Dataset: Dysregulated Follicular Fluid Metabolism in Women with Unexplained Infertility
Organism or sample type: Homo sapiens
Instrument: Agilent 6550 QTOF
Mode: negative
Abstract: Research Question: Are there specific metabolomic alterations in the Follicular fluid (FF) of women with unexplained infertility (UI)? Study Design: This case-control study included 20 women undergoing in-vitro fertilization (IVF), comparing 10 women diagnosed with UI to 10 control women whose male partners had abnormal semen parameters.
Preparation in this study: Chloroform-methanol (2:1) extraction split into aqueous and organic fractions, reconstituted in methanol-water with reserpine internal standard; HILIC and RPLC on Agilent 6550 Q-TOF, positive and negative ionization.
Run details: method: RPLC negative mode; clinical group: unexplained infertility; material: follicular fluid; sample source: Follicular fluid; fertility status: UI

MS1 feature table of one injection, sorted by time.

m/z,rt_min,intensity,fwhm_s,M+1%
212.9682,22.06,4.0e2,6,-
279.8523,22.07,5.5e2,29,-
248.9184,22.07,5.2e2,9,-
308.9905,22.07,4.9e2,6,-
298.9018,22.07,3.5e2,9,-
280.9339,22.09,8.6e2,81,-
138.9617,22.09,5.2e2,11,-
182.9817,22.09,3.0e2,9,-
170.9839,22.11,7.0e2,38,-
220.9818,22.11,6.4e2,12,-
187.8698,22.11,4.5e2,18,-
260.9243,22.11,4.5e2,14,-
261.8078,22.11,4.4e2,12,-
236.9751,22.11,4.3e2,8,-
326.9838,22.11,4.0e2,11,-
317.8259,22.11,3.7e2,12,-
142.9129,22.11,3.6e2,11,-
222.9965,22.11,2.9e2,11,-
260.7814,22.12,9.2e2,87,-
270.7932,22.12,6.2e2,57,-
282.9796,22.12,5.4e2,8,-
202.9146,22.12,5.1e2,8,-
274.9896,22.12,4.6e2,28,-
128.9926,22.12,4.2e2,7,-
228.8451,22.12,2.7e2,7,-
154.9875,22.14,6.1e2,13,-
270.7959,22.14,5.7e2,9,-
228.9862,22.14,5.5e2,7,-
222.9193,22.14,5.5e2,64,-
192.8829,22.14,4.8e2,19,-
102.9539,22.14,3.7e2,11,-
281.2409,22.14,3.6e2,13,-
278.9338,22.14,3.5e2,9,-
320.7378,22.14,3.0e2,11,-
266.7936,22.17,8.0e2,18,-
186.9919,22.17,4.8e2,8,-
142.9899,22.17,4.7e2,37,-
232.9804,22.17,4.2e2,16,-
232.9264,22.19,8.8e2,22,-
218.9862,22.19,4.7e2,9,-
